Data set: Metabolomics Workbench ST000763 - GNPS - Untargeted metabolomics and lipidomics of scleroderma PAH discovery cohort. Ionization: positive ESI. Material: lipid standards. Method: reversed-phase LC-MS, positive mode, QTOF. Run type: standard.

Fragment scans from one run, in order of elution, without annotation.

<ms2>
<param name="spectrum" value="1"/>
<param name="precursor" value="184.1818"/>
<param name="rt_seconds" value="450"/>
<mzs>184.181 84.086 101.113 82.999</mzs>
<intensities>1.000 0.176 0.145 0.044</intensities>
</ms2>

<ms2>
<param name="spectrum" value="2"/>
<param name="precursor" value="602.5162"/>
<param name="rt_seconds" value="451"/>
<mzs>602.514 88.113 88.077 100.111</mzs>
<intensities>1.000 0.796 0.600 0.057</intensities>
</ms2>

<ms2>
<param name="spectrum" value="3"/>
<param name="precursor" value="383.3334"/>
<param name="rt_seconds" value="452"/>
<mzs>383.330 322.987 100.112 262.992</mzs>
<intensities>1.000 0.124 0.069 0.037</intensities>
</ms2>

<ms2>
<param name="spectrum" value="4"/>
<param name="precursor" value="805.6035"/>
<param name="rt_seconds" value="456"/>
<mzs>143.154 743.469 752.475 745.503 745.462 142.134</mzs>
<intensities>1.000 0.138 0.061 0.061 0.043 0.030</intensities>
</ms2>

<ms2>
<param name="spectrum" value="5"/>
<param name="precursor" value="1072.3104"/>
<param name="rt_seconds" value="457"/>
<mzs>1072.307 355.070 371.102 1037.270 429.090 445.121 503.106 341.017 281.052 519.137 266.997 297.081 221.082 223.064 577.127 415.033 667.176 815.209</mzs>
<intensities>1.000 0.152 0.141 0.105 0.099 0.093 0.054 0.042 0.041 0.017 0.013 0.010 0.009 0.009 0.008 0.007 0.007 0.007</intensities>
</ms2>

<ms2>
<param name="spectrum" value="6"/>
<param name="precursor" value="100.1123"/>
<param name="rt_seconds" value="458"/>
<mzs>55.058 83.087 100.114 53.042</mzs>
<intensities>1.000 0.686 0.663 0.042</intensities>
</ms2>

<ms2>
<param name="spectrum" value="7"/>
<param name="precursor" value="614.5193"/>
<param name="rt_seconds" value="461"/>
<mzs>614.519 100.112 281.019 597.454 579.365 83.089 563.346 451.220 55.056 597.379 532.353</mzs>
<intensities>1.000 0.292 0.043 0.022 0.019 0.016 0.012 0.011 0.010 0.009 0.009</intensities>
</ms2>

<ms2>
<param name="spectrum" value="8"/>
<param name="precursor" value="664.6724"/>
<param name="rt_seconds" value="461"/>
<mzs>565.568 664.671 629.539 552.334 310.310 608.385 496.271 282.284 309.326 281.295 608.410 495.260 299.308 327.335 607.388 440.214 551.333 647.556</mzs>
<intensities>1.000 0.677 0.249 0.216 0.176 0.176 0.147 0.134 0.084 0.078 0.068 0.068 0.063 0.058 0.056 0.052 0.031 0.031</intensities>
</ms2>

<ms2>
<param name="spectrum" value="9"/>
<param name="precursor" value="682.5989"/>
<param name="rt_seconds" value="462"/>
<mzs>682.596 665.466 100.113 497.267 609.403 552.326 553.337 496.266 609.378 83.088</mzs>
<intensities>1.000 0.223 0.205 0.039 0.039 0.035 0.033 0.028 0.028 0.019</intensities>
</ms2>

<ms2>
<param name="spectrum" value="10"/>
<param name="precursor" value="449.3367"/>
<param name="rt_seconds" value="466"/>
<mzs>449.338 59.063 389.027 100.110 59.083</mzs>
<intensities>1.000 0.571 0.069 0.035 0.027</intensities>
</ms2>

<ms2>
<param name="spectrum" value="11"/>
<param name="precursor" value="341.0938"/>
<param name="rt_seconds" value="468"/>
<mzs>341.092 152.062 236.861 128.955</mzs>
<intensities>1.000 0.134 0.133 0.074</intensities>
</ms2>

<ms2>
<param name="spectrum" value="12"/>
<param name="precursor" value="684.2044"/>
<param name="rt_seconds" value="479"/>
<mzs>684.203 429.089 341.018 355.070 221.083 281.053 267.001 400.987 207.033 147.065 295.106 489.050 324.990 415.039 73.048</mzs>
<intensities>1.000 0.292 0.229 0.135 0.050 0.040 0.035 0.034 0.031 0.020 0.015 0.011 0.010 0.010 0.009</intensities>
</ms2>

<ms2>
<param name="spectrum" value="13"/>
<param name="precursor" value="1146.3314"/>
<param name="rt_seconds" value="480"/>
<mzs>1146.328 355.071 371.103 429.088 1111.298 445.120 281.051 341.019 503.104 267.000 519.141 577.133 223.068 221.087 873.215 1111.353 295.107 415.027</mzs>
<intensities>1.000 0.123 0.115 0.115 0.115 0.098 0.051 0.041 0.039 0.018 0.018 0.011 0.009 0.009 0.008 0.007 0.007 0.007</intensities>
</ms2>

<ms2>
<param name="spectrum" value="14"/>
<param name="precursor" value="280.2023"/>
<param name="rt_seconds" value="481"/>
<mzs>98.975 202.050 158.995 280.204 160.037 160.000 159.032 99.980 149.025 150.027 201.046 220.058 220.094 238.155 158.007 219.057 206.086 197.093</mzs>
<intensities>1.000 0.529 0.425 0.391 0.375 0.354 0.346 0.326 0.272 0.256 0.246 0.218 0.193 0.180 0.075 0.072 0.070 0.069</intensities>
</ms2>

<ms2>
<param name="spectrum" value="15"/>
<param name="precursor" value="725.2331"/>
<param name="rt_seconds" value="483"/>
<mzs>59.063 663.043 100.111</mzs>
<intensities>1.000 0.536 0.208</intensities>
</ms2>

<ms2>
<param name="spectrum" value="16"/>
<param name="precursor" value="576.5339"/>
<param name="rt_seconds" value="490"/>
<mzs>576.533 559.389 277.223 165.085 233.195 516.098 447.269 102.128 516.192 447.252 133.086 558.366 59.064 209.114 186.163 493.306 121.060 100.111</mzs>
<intensities>1.000 0.224 0.062 0.052 0.036 0.031 0.029 0.024 0.023 0.021 0.020 0.016 0.016 0.010 0.009 0.008 0.007 0.007</intensities>
</ms2>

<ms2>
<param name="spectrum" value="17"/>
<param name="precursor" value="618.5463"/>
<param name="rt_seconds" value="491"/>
<mzs>618.543 88.077 577.339 88.112 100.119 577.316 101.111</mzs>
<intensities>1.000 0.188 0.094 0.078 0.039 0.035 0.025</intensities>
</ms2>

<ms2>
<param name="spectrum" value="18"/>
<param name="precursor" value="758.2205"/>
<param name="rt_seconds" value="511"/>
<mzs>758.220 281.052 503.110 341.018 429.090 415.035 355.071 221.085 147.066 326.965 207.033 400.986 295.104 267.001</mzs>
<intensities>1.000 0.141 0.103 0.072 0.069 0.049 0.041 0.027 0.016 0.014 0.010 0.007 0.007 0.006</intensities>
</ms2>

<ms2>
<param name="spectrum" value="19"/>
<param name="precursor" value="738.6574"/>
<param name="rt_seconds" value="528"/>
<mzs>738.661 580.537 703.574 100.112 433.279 579.522 685.564 432.292 180.998 720.694 721.597 678.518 653.588 178.997</mzs>
<intensities>1.000 0.304 0.260 0.141 0.066 0.044 0.039 0.031 0.027 0.020 0.018 0.017 0.017 0.014</intensities>
</ms2>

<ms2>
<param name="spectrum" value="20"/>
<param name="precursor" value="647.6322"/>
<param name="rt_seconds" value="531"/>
<mzs>612.597 332.320 360.353</mzs>
<intensities>1.000 0.073 0.071</intensities>
</ms2>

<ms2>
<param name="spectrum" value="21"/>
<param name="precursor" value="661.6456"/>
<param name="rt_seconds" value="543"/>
<mzs>626.614 661.654 360.354 346.336</mzs>
<intensities>1.000 0.093 0.089 0.070</intensities>
</ms2>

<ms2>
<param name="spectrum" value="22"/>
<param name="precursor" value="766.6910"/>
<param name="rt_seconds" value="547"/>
<mzs>766.695 100.113 581.546 580.537 579.547 83.088 608.581 579.518 681.643 184.072 102.127</mzs>
<intensities>1.000 0.150 0.112 0.020 0.017 0.011 0.010 0.008 0.007 0.006 0.006</intensities>
</ms2>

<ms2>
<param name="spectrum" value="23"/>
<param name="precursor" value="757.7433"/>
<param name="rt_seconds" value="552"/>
<mzs>757.745 100.114 697.591 83.087 337.242 338.245</mzs>
<intensities>1.000 0.478 0.051 0.031 0.018 0.016</intensities>
</ms2>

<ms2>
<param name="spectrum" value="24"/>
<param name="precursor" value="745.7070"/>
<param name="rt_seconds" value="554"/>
<mzs>745.712 88.076 88.114 646.584</mzs>
<intensities>1.000 0.207 0.113 0.008</intensities>
</ms2>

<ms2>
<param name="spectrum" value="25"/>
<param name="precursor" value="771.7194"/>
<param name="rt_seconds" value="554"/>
<mzs>711.558 640.631 352.217 431.288 753.572 771.723 360.356 706.475 114.093 473.298 651.500 736.516 680.613 682.387</mzs>
<intensities>1.000 0.487 0.453 0.440 0.363 0.302 0.222 0.127 0.091 0.048 0.042 0.040 0.039 0.032</intensities>
</ms2>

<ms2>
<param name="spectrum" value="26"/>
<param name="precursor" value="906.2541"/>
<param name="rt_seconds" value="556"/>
<mzs>906.260 429.089 355.071 341.019 281.051 221.085 295.104 415.037 207.032 266.999 503.117 400.983 889.227 489.058 503.095 147.067 369.120 577.128</mzs>
<intensities>1.000 0.173 0.128 0.052 0.043 0.040 0.015 0.014 0.013 0.011 0.011 0.009 0.009 0.006 0.006 0.006 0.006 0.005</intensities>
</ms2>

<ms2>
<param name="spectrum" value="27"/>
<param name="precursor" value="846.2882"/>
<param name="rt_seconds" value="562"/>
<mzs>846.291 221.084 295.106 369.120 281.052 207.030 355.067 147.067</mzs>
<intensities>1.000 0.191 0.170 0.145 0.074 0.057 0.030 0.011</intensities>
</ms2>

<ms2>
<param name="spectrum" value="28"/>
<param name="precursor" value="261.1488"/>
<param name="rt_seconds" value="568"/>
<mzs>98.976 140.002 99.981 160.035 159.997 158.998 141.005 201.062 200.995 159.032 206.939 201.025 200.959 141.032 200.024 242.965 140.983 220.061</mzs>
<intensities>1.000 0.286 0.242 0.233 0.226 0.212 0.206 0.164 0.134 0.133 0.114 0.104 0.090 0.075 0.067 0.066 0.062 0.062</intensities>
</ms2>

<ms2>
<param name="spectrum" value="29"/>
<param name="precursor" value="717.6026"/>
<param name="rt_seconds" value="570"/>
<mzs>717.598 184.074 610.263 610.237 447.195 461.350 640.310</mzs>
<intensities>1.000 0.057 0.034 0.014 0.012 0.009 0.007</intensities>
</ms2>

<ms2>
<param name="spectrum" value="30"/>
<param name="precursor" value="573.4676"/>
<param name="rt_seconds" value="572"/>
<mzs>573.468 415.271 59.063 529.261 451.169 252.982 100.111 268.003 495.224</mzs>
<intensities>1.000 0.250 0.215 0.090 0.063 0.047 0.039 0.032 0.022</intensities>
</ms2>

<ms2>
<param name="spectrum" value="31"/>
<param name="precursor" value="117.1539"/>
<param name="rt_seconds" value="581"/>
<mzs>75.101 74.098 58.068 98.976 59.070 73.085 72.083</mzs>
<intensities>1.000 0.657 0.075 0.074 0.054 0.040 0.036</intensities>
</ms2>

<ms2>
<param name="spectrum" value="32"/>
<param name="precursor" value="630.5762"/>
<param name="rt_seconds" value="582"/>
<mzs>630.579 100.114 570.316 531.427 88.118 552.311 517.018 446.212</mzs>
<intensities>1.000 0.273 0.263 0.052 0.028 0.018 0.017 0.016</intensities>
</ms2>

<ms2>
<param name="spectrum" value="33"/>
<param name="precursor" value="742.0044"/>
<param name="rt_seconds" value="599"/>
<mzs>742.008 577.853 659.932 576.854</mzs>
<intensities>1.000 0.268 0.101 0.013</intensities>
</ms2>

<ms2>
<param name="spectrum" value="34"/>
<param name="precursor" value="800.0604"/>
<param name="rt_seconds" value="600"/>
<mzs>800.056 615.826 59.063 742.005 635.794 573.786 695.969 677.910 617.831 597.754 695.882 641.786 577.831 567.909 695.846</mzs>
<intensities>1.000 0.108 0.104 0.104 0.069 0.059 0.043 0.042 0.041 0.040 0.029 0.028 0.026 0.026 0.014</intensities>
</ms2>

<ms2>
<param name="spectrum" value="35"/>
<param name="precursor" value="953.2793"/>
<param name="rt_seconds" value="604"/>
<mzs>953.274 355.070 371.102 445.119 429.087 281.050 266.996 356.074 372.103 341.017 223.064 357.070 503.106 282.057 431.086 342.018 373.100 845.524</mzs>
<intensities>1.000 0.617 0.481 0.283 0.184 0.177 0.176 0.163 0.148 0.146 0.088 0.082 0.075 0.068 0.060 0.058 0.051 0.035</intensities>
</ms2>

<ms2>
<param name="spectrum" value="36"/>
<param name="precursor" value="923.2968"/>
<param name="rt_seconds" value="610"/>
<mzs>923.296 59.062</mzs>
<intensities>1.000 0.038</intensities>
</ms2>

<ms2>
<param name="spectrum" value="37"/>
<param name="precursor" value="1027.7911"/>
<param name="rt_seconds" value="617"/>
<mzs>1027.793 355.072 371.104 429.092 445.122 281.050 356.073 341.018 372.104 430.087 373.103 357.069 446.124 266.999 503.109 282.052 431.093 297.084</mzs>
<intensities>1.000 0.288 0.228 0.132 0.128 0.112 0.106 0.096 0.096 0.062 0.059 0.057 0.056 0.045 0.036 0.034 0.032 0.029</intensities>
</ms2>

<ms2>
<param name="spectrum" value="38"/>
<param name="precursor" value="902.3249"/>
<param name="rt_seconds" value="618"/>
<mzs>902.325 597.864 613.893 598.867 596.859 612.889 614.898</mzs>
<intensities>1.000 0.521 0.255 0.042 0.040 0.023 0.021</intensities>
</ms2>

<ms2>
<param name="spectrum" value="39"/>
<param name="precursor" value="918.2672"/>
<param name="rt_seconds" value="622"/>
<mzs>613.892 612.887 614.899</mzs>
<intensities>1.000 0.192 0.181</intensities>
</ms2>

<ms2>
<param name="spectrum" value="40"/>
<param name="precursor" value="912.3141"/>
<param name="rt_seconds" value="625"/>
<mzs>912.315 608.860 609.866 607.853 610.873 611.877 612.883 613.892 606.852</mzs>
<intensities>1.000 0.279 0.266 0.187 0.181 0.129 0.082 0.032 0.026</intensities>
</ms2>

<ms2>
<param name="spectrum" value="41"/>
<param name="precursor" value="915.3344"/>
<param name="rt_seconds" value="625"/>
<mzs>915.332 611.880 610.873 612.885 613.891 609.867 614.895</mzs>
<intensities>1.000 0.528 0.439 0.319 0.122 0.052 0.017</intensities>
</ms2>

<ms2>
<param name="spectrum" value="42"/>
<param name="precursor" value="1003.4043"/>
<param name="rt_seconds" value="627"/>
<mzs>921.292 918.276 100.115 959.264 102.127 921.362 103.129 614.875</mzs>
<intensities>1.000 0.385 0.144 0.057 0.055 0.048 0.038 0.031</intensities>
</ms2>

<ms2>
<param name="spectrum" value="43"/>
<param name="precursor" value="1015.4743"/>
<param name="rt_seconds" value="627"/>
<mzs>116.144 955.243 116.106 955.448</mzs>
<intensities>1.000 0.890 0.620 0.297</intensities>
</ms2>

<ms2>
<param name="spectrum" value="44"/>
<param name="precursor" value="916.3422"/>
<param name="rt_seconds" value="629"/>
<mzs>916.341 611.880 612.886 613.893 610.874 614.898</mzs>
<intensities>1.000 0.391 0.349 0.128 0.039 0.013</intensities>
</ms2>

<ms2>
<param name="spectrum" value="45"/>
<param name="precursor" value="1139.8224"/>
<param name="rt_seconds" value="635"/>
<mzs>1139.824 355.071 371.102 356.071 445.118 429.087 372.102 341.017 357.069 373.100 281.051 430.085 446.118 431.090 447.120 267.001 503.104 282.052</mzs>
<intensities>1.000 0.179 0.159 0.093 0.093 0.092 0.074 0.069 0.068 0.068 0.065 0.052 0.047 0.044 0.041 0.027 0.025 0.023</intensities>
</ms2>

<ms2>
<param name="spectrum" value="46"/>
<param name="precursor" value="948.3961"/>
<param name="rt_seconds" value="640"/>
<mzs>948.399 643.937 644.943 612.885 611.880 645.951 613.890 642.930</mzs>
<intensities>1.000 0.223 0.201 0.106 0.095 0.067 0.042 0.022</intensities>
</ms2>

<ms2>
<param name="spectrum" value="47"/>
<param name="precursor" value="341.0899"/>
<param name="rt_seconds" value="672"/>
<mzs>341.094 280.914 229.041 152.062 165.066</mzs>
<intensities>1.000 0.112 0.101 0.037 0.029</intensities>
</ms2>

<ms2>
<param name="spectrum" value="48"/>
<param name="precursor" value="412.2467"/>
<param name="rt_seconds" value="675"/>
<mzs>412.249 100.113 83.088 376.927 88.112</mzs>
<intensities>1.000 0.802 0.084 0.053 0.026</intensities>
</ms2>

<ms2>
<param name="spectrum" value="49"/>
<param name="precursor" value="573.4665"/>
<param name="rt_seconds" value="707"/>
<mzs>573.471 513.189 59.064</mzs>
<intensities>1.000 0.349 0.236</intensities>
</ms2>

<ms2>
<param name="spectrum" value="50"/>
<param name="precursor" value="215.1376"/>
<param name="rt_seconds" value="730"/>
<mzs>113.951 154.978 174.010 69.963 131.960 71.942 173.128 155.998</mzs>
<intensities>1.000 0.759 0.116 0.104 0.091 0.084 0.051 0.032</intensities>
</ms2>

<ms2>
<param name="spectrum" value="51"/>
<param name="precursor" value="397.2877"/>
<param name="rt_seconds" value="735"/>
<mzs>397.292 276.948 336.970 232.963 128.952 88.110 256.964 336.987 337.010</mzs>
<intensities>1.000 0.445 0.389 0.238 0.177 0.167 0.107 0.082 0.082</intensities>
</ms2>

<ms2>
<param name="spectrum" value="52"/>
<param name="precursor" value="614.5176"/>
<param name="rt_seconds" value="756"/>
<mzs>614.519 100.113 579.379 563.340 281.014 597.393 295.028 252.987 266.998 309.046 549.326 83.087 579.531 561.365 309.088 238.967 597.447 414.279</mzs>
<intensities>1.000 0.240 0.159 0.128 0.127 0.069 0.051 0.037 0.034 0.030 0.026 0.017 0.017 0.017 0.016 0.015 0.014 0.011</intensities>
</ms2>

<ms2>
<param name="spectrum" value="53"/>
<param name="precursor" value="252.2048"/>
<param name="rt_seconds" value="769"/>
<mzs>252.206 235.170 168.114 126.066 210.159 149.022 210.125 109.038 179.101 193.007 150.028 191.925 210.115 169.966 169.090 151.085</mzs>
<intensities>1.000 0.670 0.625 0.418 0.242 0.173 0.140 0.114 0.103 0.071 0.055 0.053 0.037 0.034 0.033 0.032</intensities>
</ms2>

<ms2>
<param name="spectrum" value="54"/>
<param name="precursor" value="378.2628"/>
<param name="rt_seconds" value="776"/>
<mzs>279.094 256.966 257.969 257.924 201.049 378.266 100.112 317.978 299.888 297.017 204.973 105.026</mzs>
<intensities>1.000 0.410 0.326 0.181 0.171 0.154 0.113 0.101 0.065 0.039 0.032 0.031</intensities>
</ms2>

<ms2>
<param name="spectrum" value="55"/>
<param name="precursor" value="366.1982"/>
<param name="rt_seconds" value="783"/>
<mzs>279.094 88.114 366.200 201.045 314.927 305.951 305.966 296.902</mzs>
<intensities>1.000 0.348 0.320 0.164 0.054 0.053 0.032 0.031</intensities>
</ms2>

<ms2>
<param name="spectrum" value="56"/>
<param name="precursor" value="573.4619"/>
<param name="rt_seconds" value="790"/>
<mzs>573.470 59.063 261.113 253.979</mzs>
<intensities>1.000 0.203 0.060 0.059</intensities>
</ms2>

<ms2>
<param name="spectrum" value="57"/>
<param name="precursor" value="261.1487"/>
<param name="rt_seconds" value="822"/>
<mzs>98.975 242.972 158.996 99.979 201.059 142.034 140.000 160.038 160.001 159.031 141.006 200.926 159.973 140.994</mzs>
<intensities>1.000 0.418 0.275 0.260 0.226 0.180 0.179 0.159 0.148 0.148 0.119 0.083 0.064 0.060</intensities>
</ms2>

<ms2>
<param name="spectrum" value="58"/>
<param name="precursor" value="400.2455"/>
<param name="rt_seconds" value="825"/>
<mzs>88.112 339.973 88.077 383.274 74.098 339.949 279.934 339.996 220.917 100.115</mzs>
<intensities>1.000 0.349 0.270 0.243 0.197 0.169 0.164 0.145 0.058 0.039</intensities>
</ms2>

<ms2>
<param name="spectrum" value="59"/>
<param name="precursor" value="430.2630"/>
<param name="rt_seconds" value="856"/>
<mzs>102.129 100.112 430.257 88.115 344.978 369.929 83.089 262.971 369.987 325.921 88.076</mzs>
<intensities>1.000 0.849 0.587 0.455 0.225 0.155 0.147 0.131 0.078 0.073 0.038</intensities>
</ms2>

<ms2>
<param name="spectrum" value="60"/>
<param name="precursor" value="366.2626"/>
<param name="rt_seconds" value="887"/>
<mzs>279.094 88.113 201.046 366.259 314.926</mzs>
<intensities>1.000 0.353 0.128 0.090 0.032</intensities>
</ms2>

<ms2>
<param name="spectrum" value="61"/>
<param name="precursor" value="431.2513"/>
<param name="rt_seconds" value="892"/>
<mzs>378.923 413.961 370.915 396.932 223.000 371.039 336.908 282.957 348.979 348.994 326.950 128.955 208.953 101.117 326.927</mzs>
<intensities>1.000 0.342 0.324 0.149 0.112 0.108 0.103 0.094 0.070 0.070 0.068 0.064 0.040 0.038 0.034</intensities>
</ms2>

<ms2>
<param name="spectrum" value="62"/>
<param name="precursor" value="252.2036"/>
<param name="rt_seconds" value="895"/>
<mzs>252.207 235.170 168.114 210.162 126.066 150.026 149.026 102.131 210.124 151.085 191.932 109.045 101.062 127.957 169.097 150.942 127.050</mzs>
<intensities>1.000 0.813 0.466 0.448 0.372 0.162 0.142 0.128 0.120 0.109 0.092 0.081 0.044 0.037 0.029 0.027 0.025</intensities>
</ms2>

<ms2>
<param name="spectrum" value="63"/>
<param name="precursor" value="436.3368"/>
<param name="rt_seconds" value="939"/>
<mzs>436.335 271.977 263.055 391.286 149.022 348.034 376.009 213.940 213.932 332.032 279.155</mzs>
<intensities>1.000 0.638 0.403 0.401 0.303 0.275 0.214 0.162 0.135 0.101 0.031</intensities>
</ms2>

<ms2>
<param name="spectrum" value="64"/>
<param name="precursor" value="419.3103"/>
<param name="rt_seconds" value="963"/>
<mzs>358.951 149.024 314.960 331.040 256.999 88.115 374.996 89.116 298.953 127.149 100.114 263.052 128.954 359.013 358.994 340.939 359.081 358.889</mzs>
<intensities>1.000 0.762 0.535 0.274 0.207 0.162 0.125 0.112 0.112 0.109 0.108 0.105 0.098 0.082 0.082 0.060 0.041 0.041</intensities>
</ms2>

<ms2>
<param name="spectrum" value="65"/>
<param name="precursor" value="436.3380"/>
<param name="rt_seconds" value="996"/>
<mzs>271.978 376.012 391.288 149.023 263.054 348.030 213.933 391.268 169.912 375.949 332.035 315.962 88.113</mzs>
<intensities>1.000 0.796 0.706 0.523 0.521 0.466 0.261 0.212 0.209 0.208 0.195 0.095 0.034</intensities>
</ms2>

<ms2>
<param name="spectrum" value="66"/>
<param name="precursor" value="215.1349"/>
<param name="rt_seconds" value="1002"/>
<mzs>113.951 154.979 69.962 131.963 174.004 155.996 173.129 71.942</mzs>
<intensities>1.000 0.721 0.131 0.113 0.098 0.069 0.065 0.055</intensities>
</ms2>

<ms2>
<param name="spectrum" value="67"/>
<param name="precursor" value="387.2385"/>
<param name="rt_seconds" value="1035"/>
<mzs>327.078 239.012 180.974 304.978 326.932 326.956 327.003 59.065 343.001 80.947 282.954 222.967 304.959 74.100</mzs>
<intensities>1.000 0.660 0.254 0.220 0.203 0.203 0.190 0.167 0.104 0.101 0.094 0.063 0.049 0.048</intensities>
</ms2>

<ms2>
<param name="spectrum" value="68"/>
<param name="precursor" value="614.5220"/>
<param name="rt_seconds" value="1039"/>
<mzs>614.517 100.113 579.375 281.014 563.341 597.385 295.030 267.002 549.327 83.084 224.951 309.045 596.414 252.994</mzs>
<intensities>1.000 0.192 0.140 0.109 0.103 0.061 0.043 0.037 0.021 0.021 0.014 0.012 0.011 0.011</intensities>
</ms2>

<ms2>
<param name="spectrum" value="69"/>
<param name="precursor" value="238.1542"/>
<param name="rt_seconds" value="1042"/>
<mzs>238.156 221.150 88.113 196.144 84.083</mzs>
<intensities>1.000 0.275 0.130 0.130 0.042</intensities>
</ms2>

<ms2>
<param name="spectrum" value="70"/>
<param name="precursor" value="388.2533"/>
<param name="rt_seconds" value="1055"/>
<mzs>388.258 371.315 286.916 371.238 327.941 327.902 371.211 88.114 180.035 89.061</mzs>
<intensities>1.000 0.669 0.475 0.438 0.435 0.339 0.206 0.075 0.072 0.050</intensities>
</ms2>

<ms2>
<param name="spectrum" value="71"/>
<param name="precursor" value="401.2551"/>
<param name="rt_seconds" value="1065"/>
<mzs>296.957 280.932 401.254 340.989 269.107 341.097 340.961 214.956 88.113 338.999 128.956 296.995 250.988 340.934 313.096 338.965 105.031 256.970</mzs>
<intensities>1.000 0.533 0.443 0.408 0.310 0.306 0.281 0.250 0.242 0.203 0.188 0.167 0.139 0.136 0.122 0.119 0.113 0.103</intensities>
</ms2>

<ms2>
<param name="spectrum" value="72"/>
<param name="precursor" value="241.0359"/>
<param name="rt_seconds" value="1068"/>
<mzs>180.981 98.977 181.022 140.006 139.994 59.065 222.913</mzs>
<intensities>1.000 0.203 0.145 0.113 0.085 0.055 0.036</intensities>
</ms2>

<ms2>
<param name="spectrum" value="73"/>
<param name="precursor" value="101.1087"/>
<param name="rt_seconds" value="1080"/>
<mzs>101.111 59.064 84.092 56.060 55.057 83.086 56.069 83.002</mzs>
<intensities>1.000 0.252 0.236 0.221 0.128 0.046 0.036 0.017</intensities>
</ms2>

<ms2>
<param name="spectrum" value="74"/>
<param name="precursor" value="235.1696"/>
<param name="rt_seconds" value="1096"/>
<mzs>235.172 216.949 98.979 179.109 192.878 114.917 57.074 133.966 111.915 174.947 193.921 156.963</mzs>
<intensities>1.000 0.302 0.230 0.185 0.166 0.144 0.079 0.052 0.047 0.039 0.026 0.019</intensities>
</ms2>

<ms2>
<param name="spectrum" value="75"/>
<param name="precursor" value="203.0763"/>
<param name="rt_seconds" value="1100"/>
<mzs>82.999 143.056 101.008 143.019 111.004 101.951 203.074 128.958 161.995 162.008</mzs>
<intensities>1.000 0.870 0.645 0.604 0.130 0.125 0.105 0.084 0.063 0.063</intensities>
</ms2>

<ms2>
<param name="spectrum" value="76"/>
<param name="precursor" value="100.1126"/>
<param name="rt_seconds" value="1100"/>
<mzs>55.058 100.114 83.087 53.042</mzs>
<intensities>1.000 0.758 0.751 0.044</intensities>
</ms2>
